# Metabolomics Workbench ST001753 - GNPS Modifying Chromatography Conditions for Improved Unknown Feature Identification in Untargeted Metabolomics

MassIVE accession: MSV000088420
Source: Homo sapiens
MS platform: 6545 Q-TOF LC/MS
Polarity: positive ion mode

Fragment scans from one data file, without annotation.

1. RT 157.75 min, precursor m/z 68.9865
41.0284 (61), 41.0601 (3), 42.0342 (100), 55.9346 (30), 65.9622 (8)

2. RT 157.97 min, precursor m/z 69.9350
42.0329 (52), 43.0547 (100), 53.0386 (19), 53.9386 (60), 53.9634 (4), 55.0412 (33), 55.9339 (22), 57.9358 (8)

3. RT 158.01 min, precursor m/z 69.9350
41.0392 (29), 42.0346 (82), 43.0178 (25), 43.0553 (100), 53.9393 (15), 54.0344 (17), 55.0409 (20), 69.9332 (8)

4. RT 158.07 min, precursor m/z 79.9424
50.1587 (4), 51.0238 (30), 52.0182 (96), 52.0288 (40), 53.0384 (100), 53.0715 (3), 61.9733 (40), 62.9472 (62), 77.0375 (28), 78.0419 (49)

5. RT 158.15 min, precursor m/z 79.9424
45.9793 (26), 47.9525 (8), 51.9853 (9), 53.0391 (100), 61.9744 (8), 64.0309 (28), 77.0379 (39), 78.0318 (5), 79.9421 (12)

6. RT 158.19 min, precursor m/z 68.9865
40.4949 (100), 40.5203 (4), 41.0394 (92), 41.0626 (3), 42.0359 (22), 42.1885 (5), 50.9886 (31), 54.0341 (53), 54.0632 (4), 65.9653 (32)

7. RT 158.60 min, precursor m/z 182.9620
51.9400 (37), 55.9350 (26), 62.9542 (23), 93.9757 (58), 96.9363 (55), 97.9462 (100), 100.9302 (44), 105.0327 (35), 138.9133 (48), 140.9586 (45)

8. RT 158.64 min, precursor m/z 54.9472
40.0312 (18), 40.4983 (11), 54.9476 (100)

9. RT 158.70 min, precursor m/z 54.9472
53.9402 (100), 53.9874 (1), 54.0344 (16), 54.9373 (22), 54.9452 (15), 55.0123 (24)

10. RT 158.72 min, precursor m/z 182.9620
85.9440 (20), 93.9745 (44), 96.9374 (100), 97.9444 (29), 120.9539 (21), 122.9462 (29), 123.9554 (21), 132.9008 (17), 137.9642 (32), 159.0785 (17)

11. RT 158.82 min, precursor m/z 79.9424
50.9878 (38), 51.0218 (4), 53.0405 (100), 77.0366 (20), 78.0357 (32), 79.9427 (58)

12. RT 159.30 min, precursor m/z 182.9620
51.9392 (56), 93.9741 (100), 96.9371 (91), 97.9475 (79), 98.0072 (51), 114.9481 (47), 123.9498 (75), 127.0323 (52), 137.9630 (96), 138.9106 (46)

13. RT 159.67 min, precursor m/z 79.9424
51.0249 (49), 51.9852 (2), 53.0395 (100), 53.1526 (6), 53.3380 (3), 60.9736 (11), 77.0371 (11), 78.0349 (11)

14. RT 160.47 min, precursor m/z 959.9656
840.9302 (14), 922.4631 (100), 922.5485 (13), 959.9633 (57)

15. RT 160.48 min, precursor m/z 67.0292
40.0186 (100), 41.0400 (49), 41.0601 (3), 65.0390 (9), 67.0288 (40)

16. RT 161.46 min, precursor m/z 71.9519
42.0344 (53), 43.9532 (15), 44.0501 (100), 44.1274 (3), 53.0392 (3), 55.0547 (61), 55.9354 (71), 56.0504 (19), 57.0580 (64), 71.9531 (50)

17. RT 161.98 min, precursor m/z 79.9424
51.0222 (15), 51.9855 (42), 53.0093 (19), 53.0396 (100), 77.0368 (10), 78.3485 (7)

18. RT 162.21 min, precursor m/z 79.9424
51.0250 (63), 51.0467 (3), 51.9830 (12), 52.0261 (63), 53.0384 (100), 53.2766 (34), 60.9864 (5), 78.0342 (85), 78.0687 (2)

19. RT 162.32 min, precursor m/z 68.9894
41.0027 (56), 41.0393 (100), 41.0746 (2), 65.9648 (51)

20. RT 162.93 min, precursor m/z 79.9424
51.0222 (8), 51.9853 (6), 52.0199 (14), 53.0392 (100), 53.0669 (2), 78.0412 (9)

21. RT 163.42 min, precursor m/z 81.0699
41.0389 (72), 43.9849 (11), 46.9701 (10), 62.0871 (17), 62.9625 (100), 77.0369 (6), 79.0554 (21)

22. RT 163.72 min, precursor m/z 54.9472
53.9393 (100), 53.9718 (3), 54.9381 (72), 54.9684 (1)

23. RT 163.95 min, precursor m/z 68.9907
40.4952 (62), 42.0349 (100), 55.9343 (38), 55.9494 (5), 65.9677 (5)

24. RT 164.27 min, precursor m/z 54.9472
53.9391 (100), 54.9380 (42), 54.9478 (66), 55.2774 (3)

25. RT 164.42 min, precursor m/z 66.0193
40.0474 (37), 58.3468 (100)

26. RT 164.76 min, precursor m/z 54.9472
40.4950 (28), 53.0388 (91), 54.9475 (100)

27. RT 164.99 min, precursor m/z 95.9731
54.9474 (100), 55.0553 (13), 56.0569 (45), 67.9520 (45), 67.9768 (4), 78.0350 (41), 79.0490 (6), 81.0598 (8)

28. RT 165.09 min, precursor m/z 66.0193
56.9645 (100)

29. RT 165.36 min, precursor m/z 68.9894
42.0349 (44), 62.4848 (100)

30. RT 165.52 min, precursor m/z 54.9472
53.9399 (100), 54.9375 (15), 54.9458 (13)
